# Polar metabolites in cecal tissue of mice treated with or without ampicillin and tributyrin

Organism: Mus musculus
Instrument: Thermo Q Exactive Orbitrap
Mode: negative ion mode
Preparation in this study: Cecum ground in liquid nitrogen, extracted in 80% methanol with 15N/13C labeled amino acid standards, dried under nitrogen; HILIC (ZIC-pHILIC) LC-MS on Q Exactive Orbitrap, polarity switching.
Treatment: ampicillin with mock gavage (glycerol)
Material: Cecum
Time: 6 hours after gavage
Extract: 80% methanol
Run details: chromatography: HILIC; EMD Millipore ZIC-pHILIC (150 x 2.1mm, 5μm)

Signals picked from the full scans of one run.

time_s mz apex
1083 192.023 7.1e4
1083 377.012 5.1e4
1083 457.051 5.3e4
1085 338.066 9.6e4
1085 100.988 6.2e4
1085 711.221 1.5e5
1085 549.168 1.3e5
1085 665.216 1.2e5
1085 503.162 6.4e4
1087 168.981 4.3e5
1087 205.035 7.4e4
1087 241.002 5.8e4
1087 497.115 4.5e5
1087 453.126 5.6e4
1089 111.009 1.6e5
1089 633.128 2.9e5
1089 709.122 1.1e5
1089 456.136 8.1e4
1089 769.060 6.4e4
1090 218.013 6.4e4
1090 130.958 6.0e4
1090 353.051 5.5e4
1091 671.084 1.5e5
1091 747.078 1.4e5
1093 785.033 1.0e5
1093 709.040 8.5e4
1093 610.114 7.1e4
1094 146.046 2.0e5
1094 261.073 1.1e5
1094 275.088 9.9e4
1094 71.014 5.5e4
1094 822.989 5.9e4
1094 698.050 5.3e4
1096 195.051 2.0e5
1096 117.019 1.1e5
1096 272.089 6.5e4
1096 668.061 5.9e4
1098 237.124 2.1e5
1098 808.974 1.1e5
1098 706.035 1.0e5
1098 667.063 7.5e4
1098 550.936 6.2e4
1099 307.151 7.5e4
1100 553.165 9.1e4
1101 306.067 1.5e5
1101 170.021 8.0e4
1101 154.062 5.6e4
1102 762.969 6.3e4
1102 591.174 5.4e4
1103 324.047 3.8e5
1103 343.025 3.6e5
1103 344.023 8.4e4
1103 105.019 6.2e4
1103 325.045 6.1e4
1103 520.917 2.1e5
1103 554.124 5.3e4
1105 84.009 4.5e5
1105 342.017 8.2e4
1105 558.873 7.2e4
1107 98.956 2.4e5
1107 134.916 6.6e4
1107 442.017 5.1e4
1109 218.877 7.0e4
1109 97.960 5.2e4
1109 98.965 4.9e4
1111 180.921 4.1e5
1111 106.041 3.0e5
1111 99.020 5.3e4
1113 302.839 2.3e5
1113 146.953 6.7e4
1117 184.926 2.0e5
1117 131.083 1.4e5
1117 406.799 8.9e4
1117 127.015 8.2e4
1117 298.880 5.0e4
1117 656.669 6.5e4
1117 626.658 5.7e4
1117 558.691 5.1e4
1118 139.976 3.5e5
1118 296.882 3.0e5
1118 352.848 2.6e5
1118 182.910 2.3e5
1118 324.836 1.6e5
1118 154.915 1.2e5
1118 198.905 1.0e5
1118 404.784 9.8e4
1118 112.012 8.5e4
1118 118.931 8.4e4
1118 97.984 8.0e4
1118 128.912 8.0e4
1118 380.844 7.3e4
1118 434.794 7.2e4
1118 314.935 6.6e4
1119 518.756 4.0e5
1119 488.746 3.8e5
1119 602.718 2.5e5
1119 460.751 1.9e5
1119 572.707 1.6e5
1119 686.679 1.3e5
1119 574.723 1.1e5
1119 588.702 8.9e4
1119 438.809 8.5e4
1119 548.767 8.2e4
1119 450.790 6.8e4
1119 770.641 5.0e4
1120 236.861 4.1e5
1120 312.937 3.6e5
1120 212.921 3.3e5
1120 160.949 2.6e5
1120 320.822 2.6e5
1120 282.866 2.0e5
1120 366.828 1.1e5
1120 125.979 6.9e4
1121 490.761 2.9e5
1121 520.772 1.8e5
1121 458.735 1.7e5
1121 504.741 1.6e5
1121 518.816 1.2e5
1121 542.696 1.1e5
1121 464.805 1.0e5
1121 544.712 8.9e4
1121 522.770 8.7e4
1121 534.751 6.6e4
1121 574.705 6.5e4
1121 520.735 5.0e4
1122 72.970 3.0e5
1122 180.931 2.0e5
1122 228.975 1.3e5
1122 129.007 7.8e4
1122 118.958 5.8e4
1122 290.968 5.2e4
1122 131.035 4.9e4
1123 460.733 7.4e4
1126 418.820 5.3e4
1126 502.782 1.9e5
1126 472.772 1.8e5
1126 586.744 1.3e5
1126 444.777 1.2e5
1126 556.733 9.7e4
1126 504.798 9.0e4
1126 558.749 6.9e4
1126 526.723 6.5e4
1126 670.705 6.2e4
1126 528.739 5.9e4
1126 532.793 5.2e4
1128 304.848 1.3e5
1128 390.825 7.8e4
1128 336.857 7.8e4
1128 388.810 6.7e4
1128 474.787 1.6e5
1128 442.761 9.2e4
1128 448.831 6.7e4
1128 654.731 6.3e4
1128 481.978 5.8e4
1130 124.007 4.6e5
1130 334.859 4.0e5
1130 306.864 3.0e5
1130 336.875 1.5e5
1130 308.862 6.9e4
1130 364.870 5.7e4
1130 338.873 5.2e4
1130 456.798 1.7e5
1130 486.808 1.6e5
1130 458.814 1.5e5
1130 570.770 1.2e5
1130 488.824 8.3e4
1130 540.759 7.8e4
1130 542.775 6.6e4
1130 510.749 6.0e4
1130 512.765 6.0e4
1130 516.819 5.6e4
1132 252.913 4.5e5
1132 196.947 3.2e5
1132 280.908 2.2e5
1132 220.887 2.1e5
1132 296.963 1.5e5
1132 138.941 1.3e5
1132 184.947 9.8e4
1132 374.852 9.2e4
1132 224.901 9.0e4
1132 372.836 8.5e4
1132 213.002 8.0e4
1132 254.912 7.6e4
1132 292.888 6.9e4
1132 402.846 6.0e4
1132 554.796 1.2e5
1132 524.785 8.6e4
1132 526.801 7.7e4
1132 494.775 7.3e4
1132 496.791 6.6e4
1132 638.757 6.5e4
1134 318.885 4.5e5
1134 290.890 3.4e5
1134 168.952 2.8e5
1134 166.936 2.4e5
1134 204.913 2.0e5
1134 288.875 1.6e5
1134 320.901 1.6e5
1134 356.862 1.1e5
1134 348.896 9.7e4
